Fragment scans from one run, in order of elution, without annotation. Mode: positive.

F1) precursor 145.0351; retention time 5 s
126.9557:35 122.0192:999 121.9662:567 120.9811:21 103.9560:71 102.9705:83 97.0076:57 85.9633:29 84.9598:545 62.9295:108 56.9654:25

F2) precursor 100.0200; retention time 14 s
95.0190:74 83.0144:58 82.0139:999 78.0094:38 77.0086:471 59.9990:57 58.9983:669 58.9538:66 56.9653:54

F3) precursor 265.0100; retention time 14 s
241.9998:69 237.0290:23 219.9849:171 218.9839:999 205.0017:42 201.9742:39 200.9731:200 190.9887:102 177.0073:153 162.9918:160 158.9966:302 144.9809:169 144.0478:87 134.9965:36 122.0713:395 116.9859:131 112.8958:265 98.9754:315 84.9597:50

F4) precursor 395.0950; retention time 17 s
395.0961:999 328.7362:103 253.1248:98 232.9281:116 98.9758:72 60.0553:54

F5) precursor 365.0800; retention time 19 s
250.9394:239 246.0282:381 232.9283:999 214.9176:211 204.0180:310 203.0529:410 185.0419:234 138.0547:294 130.0866:230

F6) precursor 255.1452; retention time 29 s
250.9384:56 238.1192:56 236.1286:78 232.9271:81 218.1191:59 210.1250:154 209.1290:322 208.0614:58 196.0963:999 195.1135:293 176.9379:59 155.0811:76 150.0916:291 142.0978:49 140.1062:45 140.0819:374 139.0497:45 123.0919:707 116.0707:179 114.1029:54 114.0552:74 101.0598:93 98.0603:74 84.9601:75 84.0809:59 81.0337:290 70.0656:337 60.0561:89 55.0548:32 53.9989:33 53.0391:38

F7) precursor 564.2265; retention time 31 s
564.2268:999 425.4578:26 400.1568:178 390.1371:408 372.1295:37 330.1144:35 226.0693:249 197.0794:92 173.1174:27 65.9443:18

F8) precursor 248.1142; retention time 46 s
248.1144:999 230.1034:174 224.9278:33 220.9064:41 217.0959:39 215.0811:29 210.9218:94 192.9108:271 190.1210:19 174.9003:117 115.9773:20 84.9600:236 69.0396:20 60.9249:16 57.0350:14 51.9130:17

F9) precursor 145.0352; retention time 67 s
122.0193:999 121.9663:400 120.9811:28 102.9703:81 98.0602:29 97.0078:77 84.9599:534 72.0811:58 62.9296:67

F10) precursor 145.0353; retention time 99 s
126.9554:22 122.0194:999 121.9664:390 120.9810:27 103.9558:22 102.9704:93 97.0078:28 84.9599:513 62.9295:67 56.9654:21

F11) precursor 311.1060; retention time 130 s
311.1062:999 211.0534:275 199.9997:41 83.0494:51 78.8956:30

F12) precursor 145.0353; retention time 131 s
145.0352:22 122.0194:999 121.9664:433 104.0086:21 103.9557:62 102.9706:86 97.0080:93 84.9599:531 62.9295:63

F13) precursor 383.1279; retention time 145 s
383.1296:350 210.2180:63 180.1021:999 135.9231:57 122.0602:139 104.0285:65 67.9605:53

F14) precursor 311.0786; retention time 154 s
311.0789:999 275.8761:36 175.9285:37 159.1173:53 145.1012:36 133.1017:34 131.0868:35 117.0706:34 81.0704:36 76.9010:29

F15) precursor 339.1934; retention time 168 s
289.1924:24 261.9463:22 211.2498:21 197.0991:57 197.0811:118 196.0971:999 194.1181:45 187.9820:24 182.0817:27 164.0714:29 136.0762:29 126.0912:134 83.0859:28 55.0549:23

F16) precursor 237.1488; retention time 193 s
237.1472:999 219.1390:213 201.1272:66 183.1171:80 181.0868:75 177.1273:140 177.0909:46 159.1177:175 158.1803:47 145.1027:43 135.0809:149 131.0854:42 121.0655:51 119.0859:79 112.0764:54 107.0859:59 105.0708:58 104.1081:39 95.0863:40 93.0702:71 88.0693:43 84.0813:52 81.0705:87 65.9966:39

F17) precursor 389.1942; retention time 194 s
389.1893:999 371.1831:106 257.9216:65 243.0249:62 240.7762:70

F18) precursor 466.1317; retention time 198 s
379.1554:280 362.1465:97 361.1436:999 343.1315:387 254.0705:379 246.2779:52 244.1799:46 236.0601:245 223.1087:46 173.1313:51 125.0962:42 124.8873:45 110.9649:49 110.0737:52 95.0419:46 92.9378:47

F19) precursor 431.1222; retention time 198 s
431.1205:47 413.3048:48 389.2303:146 350.1556:37 349.1512:201 283.7450:27 274.9779:24 256.9672:30 234.0871:59 225.0665:32 224.0663:999 205.9925:29 183.1181:34 173.8351:28 133.1012:29 105.0700:29 81.9375:23 81.0703:31

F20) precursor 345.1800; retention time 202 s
345.1776:688 328.1718:48 327.1677:999 299.9398:35 299.0806:39 297.8270:38 281.0694:57 202.0843:59 190.0833:275 178.0841:73 144.1020:40 119.0859:39 85.0651:38 81.0704:33 54.0720:26

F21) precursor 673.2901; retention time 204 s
673.2935:91 548.2037:25 469.2568:39 345.1768:102 344.1732:999 343.1656:353 325.1555:28 285.1595:64 271.1440:38 180.1017:27 126.0915:33 83.0858:36

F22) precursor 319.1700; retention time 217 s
301.1539:112 291.1702:33 283.1440:21 274.1628:27 273.1597:238 259.1447:38 231.1498:45 195.0848:39 194.1182:29 194.0813:642 176.0711:59 168.1014:22 167.0898:49 166.0864:999 150.0918:27 149.0807:56 148.0758:994 136.0758:27 134.0599:21 132.0809:28 124.0760:64 108.0806:21 106.0653:23 81.0701:23

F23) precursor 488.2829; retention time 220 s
197.1117:35 196.1082:999 184.1087:73 180.1023:34 178.0977:232 110.0712:77

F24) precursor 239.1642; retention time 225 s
239.1626:683 221.1539:700 203.1432:64 197.1534:109 194.1626:71 193.1587:999 179.1430:137 177.1270:59 175.1482:76 169.1018:41 161.1326:182 155.1071:59 151.0757:43 137.0961:54 133.1009:64 127.1117:161 125.0601:293 123.0806:130 121.1015:56 119.0857:183 115.1116:60 113.0596:383 109.1012:165 99.0807:125 97.0648:423 95.0856:205 93.0702:52 83.0497:40 81.0700:65 79.0545:117 71.0859:41 71.0494:43 69.0703:42 67.0548:38 57.0341:37 55.0547:38

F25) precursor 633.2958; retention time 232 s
633.2972:48 508.2116:235 401.1384:431 384.1317:67 383.1274:999 224.0604:44 140.0677:41 91.9105:39 79.0048:37

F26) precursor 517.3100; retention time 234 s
517.3150:999 499.3036:155 399.3484:38 213.1244:61 119.1116:34 102.9330:33 91.9114:39

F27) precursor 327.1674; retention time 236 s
327.1682:999 309.2210:17 281.2258:12 253.1954:62 204.1000:12 203.0874:28 202.0839:487 184.0732:23 159.1171:25 148.0736:13 147.1169:10 147.0656:43 146.0577:10 145.1011:13 133.1014:11 107.0855:11 93.0702:10 81.0701:11

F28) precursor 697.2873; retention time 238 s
406.1090:66 405.1090:999 393.1090:236 361.1210:65 279.8821:43 228.0300:283 180.1017:170 166.0864:141 134.0964:185 51.9058:29

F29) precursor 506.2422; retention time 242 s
501.2357:84 487.3021:35 484.2266:146 483.2267:999 465.2160:186 437.2231:98 419.2078:137 401.2013:138 383.1907:31 235.1236:21 206.7579:20 180.1013:22 171.0915:124 119.0854:20 84.9599:81 82.9449:35

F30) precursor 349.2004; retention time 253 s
349.1989:999 331.1896:434 303.1968:261 285.1862:283 268.2272:110 267.1753:101 257.1899:483 229.1211:66 224.1846:62 201.1270:64 173.1324:70 171.1178:94 163.0752:70 159.1172:238 155.0851:79 147.1172:88 145.1012:60 131.0858:60 123.0804:65 81.0704:102 60.0450:138

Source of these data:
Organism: Rattus norvegicus
Instrument: Q Exactive
Preparation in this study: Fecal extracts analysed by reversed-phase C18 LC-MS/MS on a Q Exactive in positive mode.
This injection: material: feces; setting: normal light-dark cycle; treatment: control diet
Project: ONR Primary - Rat - fecal
Tags: ONR, Stool, metabolomics, sleep, GNPS
MassIVE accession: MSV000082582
